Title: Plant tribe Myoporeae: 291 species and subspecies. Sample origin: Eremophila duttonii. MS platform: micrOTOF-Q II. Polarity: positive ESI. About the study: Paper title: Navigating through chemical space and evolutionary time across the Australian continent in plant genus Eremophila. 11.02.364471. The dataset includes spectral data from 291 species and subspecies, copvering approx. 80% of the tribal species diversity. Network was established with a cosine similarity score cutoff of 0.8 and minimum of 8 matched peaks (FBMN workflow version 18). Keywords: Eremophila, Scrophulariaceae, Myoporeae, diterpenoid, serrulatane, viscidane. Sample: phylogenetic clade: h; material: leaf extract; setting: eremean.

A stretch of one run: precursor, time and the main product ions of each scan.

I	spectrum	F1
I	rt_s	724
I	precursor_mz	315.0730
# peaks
300.0648;100
301.0648;14
109.1010;5
189.0869;5
201.0971;4
168.0065;4
195.1137;4

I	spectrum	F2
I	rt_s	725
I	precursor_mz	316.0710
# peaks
300.0646;100
301.0648;17
241.1232;9
297.1815;8
81.0694;7
201.0884;6
168.0058;6
171.0904;5
215.1063;5
229.1257;5
187.0689;5
302.0627;4
175.0754;4

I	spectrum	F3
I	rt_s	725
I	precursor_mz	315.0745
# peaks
300.0648;100
301.0692;23
241.1243;8
109.0989;8
297.1792;8
67.0530;6
229.1220;6
187.0750;6
215.1102;6
81.0716;6
223.1113;5
201.0901;5
149.0602;5
168.0050;5
163.0720;5
175.0748;4
211.1170;4
171.0897;4

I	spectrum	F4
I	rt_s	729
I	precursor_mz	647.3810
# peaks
315.1945;100
297.1877;68
316.1996;30
257.1515;27
259.1350;26
313.1779;24
298.1868;19
287.2003;13
109.1012;13
255.1355;12
314.1831;10
260.1345;9
241.1260;9
177.0941;8
229.1235;7
203.1045;6
203.0657;6
271.1667;6
273.1462;6
149.0640;5
205.0824;5
123.1133;5

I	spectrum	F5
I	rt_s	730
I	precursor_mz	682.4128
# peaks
315.1970;100
297.1862;65
333.2085;35
316.2000;20
298.1868;15
109.1001;14
334.2079;11
241.1186;9
257.1495;8
175.0741;7
279.1697;7
285.1908;6
259.1359;6
331.1923;5
193.0832;5
187.0699;5
350.2394;5
233.1173;4

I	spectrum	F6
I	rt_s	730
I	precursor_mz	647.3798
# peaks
315.1971;100
297.1864;57
313.1795;30
259.1338;28
316.2029;22
257.1525;17
314.1806;12
255.1362;12
241.1217;9
298.1883;9
287.2094;8
127.1126;8
189.0933;8
149.0571;7
231.1448;7
203.0683;6
201.0907;6
271.1673;6
260.1403;6
111.1223;5
269.1832;5
301.1791;5

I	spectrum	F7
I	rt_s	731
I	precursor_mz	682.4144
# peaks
315.1962;100
297.1869;67
333.2055;39
316.1982;24
109.1017;19
298.1877;16
334.2078;12
257.1509;10
259.1325;10
331.1922;9
193.0841;9
241.1230;8
350.2381;7
175.0760;6
285.1873;6
123.1148;5
215.1051;5
277.1432;5
229.1279;5
177.0900;5
279.1731;4
287.1950;4

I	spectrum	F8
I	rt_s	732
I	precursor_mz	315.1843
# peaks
241.1231;100
109.1019;90
189.0911;83
297.1843;78
81.0689;74
259.1331;71
187.0760;66
215.1074;61
201.0905;60
175.0767;53
161.0610;49
227.1029;48
149.0612;46
229.1246;46
137.0568;40
213.0956;39
242.1273;39
217.1208;36
216.1112;35
223.1154;34
255.1400;34
195.1187;34

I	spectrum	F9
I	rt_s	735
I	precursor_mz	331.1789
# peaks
297.1877;100
109.1015;97
157.0642;72
315.1982;46
81.0686;41
241.1230;35
227.1368;35
229.1196;34
215.1067;33
175.0747;32
189.0896;32
163.0754;32
203.1076;31
279.1740;30
137.0575;30
187.0749;30
201.0904;29
171.0767;28
223.1074;27
239.1093;26
123.1205;24
255.1371;23

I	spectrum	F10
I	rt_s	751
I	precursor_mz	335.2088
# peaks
157.0653;100
243.1371;37
187.0747;33
189.0900;32
193.0871;30
69.0703;29
175.0743;27
201.0931;26
177.0910;26
129.0683;25
203.1036;20
225.1285;19
299.1964;18
171.0821;18
109.1007;17
217.1249;16
163.0749;16
137.0603;15
244.1428;15
158.0704;13
229.1224;11
123.1174;10

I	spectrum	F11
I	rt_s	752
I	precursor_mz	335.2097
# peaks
157.0652;100
187.0765;41
175.0757;39
243.1395;34
69.0695;33
177.0892;30
189.0908;28
215.1064;19
299.2057;18
171.0823;18
193.0870;18
129.0692;17
229.1214;17
109.1017;17
163.0759;17
201.0925;14
137.0606;13
217.1212;12
158.0677;12
203.1068;11
83.0848;10
225.1283;10

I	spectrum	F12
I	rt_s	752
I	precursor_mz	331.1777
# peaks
109.1011;100
69.0700;39
229.1229;26
247.0978;26
231.1029;25
297.1847;24
313.1794;22
83.0837;20
175.0732;19
217.0892;18
189.0926;18
245.1166;17
81.0698;17
201.0909;17
157.0660;16
239.1130;15
275.1300;15
211.1111;15
243.0992;15
257.1202;14
137.0583;14
315.1924;14

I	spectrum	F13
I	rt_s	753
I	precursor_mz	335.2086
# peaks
157.0655;100
187.0759;42
175.0763;36
189.0901;32
243.1379;30
69.0696;27
177.0906;24
129.0699;23
137.0592;19
201.0920;18
193.0870;18
299.2004;16
171.0802;16
109.1015;15
229.1234;15
163.0758;14
215.1051;13
217.1229;13
158.0680;11
203.1064;11
225.1294;9
123.1152;8

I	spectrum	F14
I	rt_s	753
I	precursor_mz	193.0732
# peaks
129.0690;100
128.0626;34
157.0668;10
130.0733;10

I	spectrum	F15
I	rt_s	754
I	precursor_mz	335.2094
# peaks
157.0652;100
187.0761;36
175.0757;32
189.0918;30
69.0699;28
243.1404;27
177.0914;19
129.0700;18
171.0805;18
299.2020;18
193.0861;17
201.0913;15
217.1228;15
137.0591;15
158.0673;14
215.1083;13
229.1219;12
163.0759;12
225.1271;12
203.1071;9
211.1102;9
109.1024;8

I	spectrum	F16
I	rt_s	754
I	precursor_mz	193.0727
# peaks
129.0700;100
128.0625;29
157.0638;13
130.0733;8
155.0604;6

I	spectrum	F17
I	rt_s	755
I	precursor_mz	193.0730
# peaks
129.0703;100
128.0628;32
157.0640;13
130.0727;11
155.0613;5

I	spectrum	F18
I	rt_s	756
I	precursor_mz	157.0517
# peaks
128.0626;100
129.0695;29
155.0606;12
127.0549;10
103.0562;7
145.0650;4

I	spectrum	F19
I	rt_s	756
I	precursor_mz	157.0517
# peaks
128.0621;100
129.0687;37
155.0605;16
127.0556;11
145.0677;6
130.0717;5
103.0554;5

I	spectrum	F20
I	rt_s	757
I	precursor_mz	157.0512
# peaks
128.0621;100
129.0695;29
155.0607;16
127.0557;10
103.0545;5
145.0658;5
130.0725;5

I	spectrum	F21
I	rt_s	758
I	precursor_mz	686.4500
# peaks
317.2109;100
318.2149;23
193.0863;19
335.2217;18
299.2022;18
352.2475;12
353.2513;4

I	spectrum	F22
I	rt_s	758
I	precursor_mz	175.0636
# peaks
129.0703;100
128.0626;40
155.0587;11
157.0688;10
130.0745;8
131.0852;7
91.0550;6

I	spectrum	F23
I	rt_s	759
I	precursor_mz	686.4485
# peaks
317.2129;100
193.0866;23
318.2155;22
335.2219;17
299.2039;16
352.2506;12
336.2238;6
300.2084;5

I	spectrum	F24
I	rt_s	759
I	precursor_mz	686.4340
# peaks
317.2120;100
193.0856;29
299.1994;21
335.2231;21
318.2156;21
352.2470;14
300.2083;9
175.0771;7
336.2189;6

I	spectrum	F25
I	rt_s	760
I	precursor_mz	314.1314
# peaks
157.0648;100
151.0744;71
175.0743;62
189.0912;52
69.0693;48
243.1373;34
187.0760;33
229.1220;32
171.0804;31
129.0708;30
215.1100;27
217.1226;25
241.1249;24
163.0769;24
137.0616;23
109.1018;19
203.1017;19
201.0951;19
123.1150;19
213.0971;18
81.0701;18
242.1327;18

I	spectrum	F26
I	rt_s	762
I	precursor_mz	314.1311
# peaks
151.0751;100
157.0669;48
189.0923;26
175.0769;25
243.1383;25
171.0796;22
187.0782;22
177.0914;18
129.0708;17
201.0922;17
299.1992;17
137.0681;15
193.0858;15
241.1262;15
215.1051;15
243.1765;15
83.0519;14
109.0641;14
217.1185;14
229.1215;13
95.0845;13
69.0709;12

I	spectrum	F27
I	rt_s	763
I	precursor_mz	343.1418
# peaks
95.0864;100
325.1403;93
213.0900;84
215.0715;75
251.1424;74
199.0722;55
241.0868;49
297.1483;43
69.0692;41
227.0720;37
279.1377;35
243.0648;32
195.0821;30
227.1048;26
185.0941;24
201.0542;23
237.0866;18
187.0737;17
269.1530;17
173.0621;17
261.1210;17
83.0870;16

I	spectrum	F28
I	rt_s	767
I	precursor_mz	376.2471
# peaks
302.1840;100
292.1962;79
293.1832;79
302.2537;46
294.1949;24
69.0661;22
209.1250;21

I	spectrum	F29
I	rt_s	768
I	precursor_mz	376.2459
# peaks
302.1877;100
292.2021;74
293.1876;48
209.1336;40
303.1862;29
126.0559;19
210.1232;15
294.1865;13
299.7759;12
218.1266;12
275.1793;12
358.2547;11
368.9725;11

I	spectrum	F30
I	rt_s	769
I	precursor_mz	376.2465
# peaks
302.1862;100
293.1875;70
292.2024;62
303.1869;27
209.1304;25
358.2407;16
275.1763;14
294.1899;11
219.1124;10
359.2604;9
218.1253;7
210.1114;6
208.1366;5
302.2734;5
229.9566;5
291.9091;5
208.1702;4
304.1818;4

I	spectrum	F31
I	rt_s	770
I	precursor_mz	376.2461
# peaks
302.1866;100
293.1889;63
292.2036;57
209.1282;44
303.1915;16
275.1791;14
358.2472;12
294.1898;10
218.1271;9
210.1385;6
126.0735;6
219.1365;5
57.0689;4

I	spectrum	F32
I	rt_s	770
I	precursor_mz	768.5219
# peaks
376.2598;100
393.2891;71
394.2882;21
377.2617;20
378.2921;6
395.2866;5

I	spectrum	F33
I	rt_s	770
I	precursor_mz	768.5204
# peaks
376.2595;100
393.2889;66
377.2635;21
394.2835;21
378.2661;5

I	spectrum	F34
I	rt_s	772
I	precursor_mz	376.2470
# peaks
302.1850;100
292.2016;84
293.1893;63
209.1266;50
303.1929;20
275.1728;15
358.2518;15
294.1930;11
210.1321;9
208.1475;7
274.1893;7
218.1304;6
126.0521;5
359.2592;5
219.1151;4

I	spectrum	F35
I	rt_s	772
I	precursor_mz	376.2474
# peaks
302.1860;100
293.1890;82
292.2006;64
209.1303;34
303.1880;22
358.2491;19
294.1892;12
275.1763;9
218.1234;8
208.1360;8
274.1888;7
359.2529;5
219.1384;5
210.1259;5
126.0534;4

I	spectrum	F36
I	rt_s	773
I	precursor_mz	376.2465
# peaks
302.1885;100
293.1892;61
292.2030;54
209.1303;42
303.1982;18
275.1832;14
218.1297;11
294.1887;11
358.2474;11
210.1289;9
208.1438;6
304.1813;5
126.0654;5
219.1344;5
276.1799;4
85.0602;4

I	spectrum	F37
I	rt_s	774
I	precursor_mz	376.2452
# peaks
302.1866;100
292.2055;66
293.1887;65
209.1314;27
358.2443;15
303.1904;13
275.1763;10
294.1921;10
210.1376;8
219.1170;8
218.1333;5
208.1355;5
122.1424;4
57.0751;4

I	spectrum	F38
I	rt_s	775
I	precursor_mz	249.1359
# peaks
95.0130;100
83.0497;34
147.0824;22
93.0691;11
121.0990;10
129.0638;8
81.0711;7
96.0171;6
133.0859;5
119.0975;4

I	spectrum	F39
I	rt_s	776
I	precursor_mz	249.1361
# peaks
95.0133;100
83.0493;37
147.0814;29
129.0707;7
119.0841;6
81.0723;6
81.0344;5
121.1066;5
133.0584;5
91.0586;4

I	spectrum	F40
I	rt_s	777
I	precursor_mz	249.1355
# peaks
95.0132;100
83.0504;32
147.0798;28
121.1013;8
119.0842;8
96.0139;5
129.0722;5
91.0557;4

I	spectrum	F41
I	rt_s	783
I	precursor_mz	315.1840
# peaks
241.1230;100
297.1850;57
243.1367;46
223.1118;43
259.1332;34
195.1171;30
228.1114;29
255.1411;29
215.1047;28
201.0909;26
229.1281;21
213.1235;21
129.0685;20
197.0939;19
157.0646;19
257.1588;18
177.0895;18
137.0576;18
242.1349;18
251.1821;18
213.0910;18
189.0950;18

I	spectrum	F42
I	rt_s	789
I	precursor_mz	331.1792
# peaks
313.1819;100
213.0908;59
257.1180;57
163.0766;31
269.1557;30
109.1017;21
314.1844;20
229.1263;20
175.0764;19
215.1101;16
157.0646;15
205.0897;15
258.1236;15
241.1227;12
201.0920;12
217.0862;12
227.1069;12
161.0593;12
197.1054;11
270.1591;10
209.0970;9
297.1939;9

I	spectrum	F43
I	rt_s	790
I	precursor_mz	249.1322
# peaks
83.0490;100
151.0753;27
84.0513;10
109.0653;9
95.0136;6
133.0670;5
81.0332;4

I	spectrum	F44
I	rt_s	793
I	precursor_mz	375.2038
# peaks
95.0495;100
83.0485;58
201.1275;50
315.1991;28
191.1407;21
67.0555;19
119.0860;14
202.1334;12
96.0520;12
133.1044;10
219.1367;10
113.0964;8
177.1294;7
233.1563;7
84.0515;7
316.1961;7
297.1873;7
69.0691;7
209.1294;7
173.1342;6
159.1261;6
175.1453;6

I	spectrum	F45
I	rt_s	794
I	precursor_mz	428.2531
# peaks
201.1283;100
113.0956;50
297.1742;47
95.0512;45
315.1943;41
375.2195;36
237.1493;30
219.1400;27
191.1416;27
231.1415;21
175.1522;20
133.0990;19
173.1323;17
203.1398;16
177.1300;15
333.2098;13
119.0902;13
245.1538;12
298.1803;11
251.1666;11
270.2022;9
255.1811;9

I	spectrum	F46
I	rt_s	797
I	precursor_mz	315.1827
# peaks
157.0654;100
201.0935;62
297.1882;52
187.0778;51
175.0766;37
189.0895;35
137.0620;35
109.1014;35
69.0695;34
217.1261;33
241.1266;32
95.0841;28
151.0760;28
163.0752;26
229.1235;25
129.0688;25
279.1761;24
215.1046;24
177.0913;24
255.1373;22
243.1360;22
223.1170;22

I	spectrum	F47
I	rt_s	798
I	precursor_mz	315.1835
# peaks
157.0641;100
187.0779;64
201.0923;56
297.1834;51
175.0750;49
69.0698;44
109.1019;42
241.1198;42
137.0596;36
81.0709;35
189.0922;34
299.1994;34
121.1019;33
217.1217;31
163.0764;31
255.1346;29
223.1128;29
67.0532;28
95.0855;24
243.1378;24
229.1209;22
185.0948;21

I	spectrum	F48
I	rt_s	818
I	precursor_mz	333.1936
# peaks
157.0656;100
109.1008;96
175.0734;32
241.1194;28
315.1965;25
215.1077;24
271.1707;23
297.1885;21
129.0683;20
81.0693;19
189.0949;18
229.1201;15
201.0927;14
273.1801;14
313.1872;13
223.1154;12
171.0823;11
69.0715;11
205.1232;11
272.1796;11
211.1247;10
183.1138;10

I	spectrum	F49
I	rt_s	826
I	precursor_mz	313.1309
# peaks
217.0495;100
69.0700;44
257.0803;35
173.0585;34
231.0642;27
95.0859;27
227.0677;25
243.0677;24
213.0543;23
239.0713;22
109.1029;21
295.1326;20
297.1874;18
253.0843;17
215.1034;15
271.1676;15
223.1090;13
245.0822;11
83.0108;11
267.1363;11
211.0822;10
253.1284;10

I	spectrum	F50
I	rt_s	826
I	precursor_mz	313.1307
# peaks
217.0494;100
257.0800;42
231.0668;30
213.0567;27
69.0695;26
173.0613;23
239.0681;22
243.0623;21
159.0457;19
83.0119;17
253.1188;17
95.0846;17
295.1314;16
109.1008;16
241.1222;14
227.0802;14
215.0993;13
218.0534;13
211.0728;12
267.1377;12
215.0797;10
229.0818;10

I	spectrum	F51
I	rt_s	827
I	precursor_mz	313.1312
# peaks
217.0497;100
173.0630;45
231.0674;36
69.0702;34
243.0712;31
95.0868;27
257.0818;25
213.0566;21
83.0132;21
227.0727;19
253.1185;18
218.0539;18
159.0439;17
239.0735;15
215.0732;15
245.0800;11
214.0577;11
203.0701;11
193.0840;11
211.0754;11
109.0997;11
255.1350;10

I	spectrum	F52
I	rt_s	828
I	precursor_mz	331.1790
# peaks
109.1017;100
239.1048;36
313.1811;29
187.0757;24
201.0896;23
295.1711;20
265.1690;19
205.0869;16
139.1120;15
215.1006;15
271.1638;15
95.0847;13
283.1679;13
219.1004;12
231.0986;12
235.1122;12
223.1077;11
69.0685;11
107.0831;11
225.0947;10
110.1028;10
211.1084;10

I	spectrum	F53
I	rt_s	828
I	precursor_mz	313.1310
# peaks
217.0513;100
257.0806;32
231.0676;32
243.0659;29
69.0715;21
159.0462;20
218.0522;20
253.1224;19
245.0853;19
213.0612;18
95.0861;17
83.0131;16
217.0991;15
203.0717;14
173.0589;12
239.0674;12
219.0728;12
215.1030;12
227.0839;11
229.0869;10
295.1288;9
211.0733;8

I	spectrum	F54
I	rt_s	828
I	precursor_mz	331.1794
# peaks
109.1007;100
239.1080;52
313.1805;49
295.1701;27
227.1044;23
67.0540;21
81.0703;17
175.0774;16
214.0948;16
229.1222;16
243.1073;15
265.1570;15
139.1126;14
225.1134;14
95.0869;14
209.0955;13
121.1016;13
201.0917;13
187.0727;13
314.1874;13
171.0806;12
205.0891;12

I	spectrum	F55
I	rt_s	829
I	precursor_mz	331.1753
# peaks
109.1007;100
239.1089;50
313.1850;39
295.1795;28
229.0854;21
203.1033;18
187.0844;17
265.1607;17
69.0674;16
240.1182;15
81.0705;14
283.1736;14
110.1027;13
139.1127;12
83.0861;11
201.0947;11
209.0997;10
211.1193;10
243.1418;10
257.1190;10
225.1157;10
91.0514;10

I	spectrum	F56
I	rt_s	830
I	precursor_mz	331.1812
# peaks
109.1008;100
239.1078;46
313.1799;30
215.1063;20
139.1135;19
157.0619;18
295.1745;17
229.1184;15
205.0893;15
241.1200;15
265.1537;15
225.0936;14
67.0544;14
277.1584;13
209.0914;13
283.1758;13
187.0750;12
123.1131;11
243.1016;11
110.1069;11
229.0857;11
267.1648;10

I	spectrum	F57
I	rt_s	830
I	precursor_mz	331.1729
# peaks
109.1020;100
313.1838;28
67.0552;22
239.1165;20
205.0812;20
191.0871;15
229.0912;15
243.1069;14
110.1050;13
231.0982;11
217.0870;11
95.0865;11
187.0741;10
201.0926;10
203.1074;9
139.1122;9
69.0708;8
223.1124;8
277.1572;8
213.0896;8
81.0707;7
218.1162;7

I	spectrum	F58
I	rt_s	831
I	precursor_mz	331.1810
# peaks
109.1020;100
67.0541;23
201.0869;17
205.0886;15
239.1070;15
110.1039;13
313.1796;13
331.1855;12
95.0868;11
229.0859;10
295.1671;10
191.0638;9
314.1844;9
175.0681;8
83.0827;8
81.0733;8
209.0983;8
187.0788;8
139.1166;7
203.0704;7
241.1259;7
231.1028;7

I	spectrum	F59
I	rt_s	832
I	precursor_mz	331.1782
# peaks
109.1003;100
67.0535;16
205.0847;15
313.1812;15
110.1028;10
95.0857;8
229.0886;7
239.1048;6
201.0883;6
81.0729;6
217.0860;6
69.0706;5
245.1204;5
215.1082;5
248.1080;5
193.0977;5
187.0769;5
231.1046;5
225.0921;5
175.0792;4
218.0935;4
287.1638;4

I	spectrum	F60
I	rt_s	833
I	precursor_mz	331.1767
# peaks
109.1015;100
205.0860;15
67.0534;14
313.1765;8
110.1047;7
187.0757;6
231.0988;6
69.0709;5
229.0835;5
81.0718;4

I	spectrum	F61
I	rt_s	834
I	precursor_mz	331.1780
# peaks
109.1015;100
205.0869;16
67.0542;11
110.1058;8
81.0702;7
187.0755;5
231.1033;4
313.1834;4

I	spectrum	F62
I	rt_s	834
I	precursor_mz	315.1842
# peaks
260.1415;100
241.1229;65
259.1331;39
223.1130;37
229.1244;33
242.1260;26
297.1877;22
261.1427;22
211.1118;20
273.1534;19
213.1253;18
227.1061;16
228.1194;12
209.0924;12
230.1326;10
243.1367;10
224.1145;9
237.1261;9
183.1094;9
240.1315;9
298.1885;9
196.1198;8

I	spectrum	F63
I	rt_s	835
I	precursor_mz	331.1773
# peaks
109.1015;100
205.0872;14
67.0542;14
110.1048;8
81.0695;7
313.1820;5
243.0982;5
107.0854;5
187.0738;4
95.0849;4
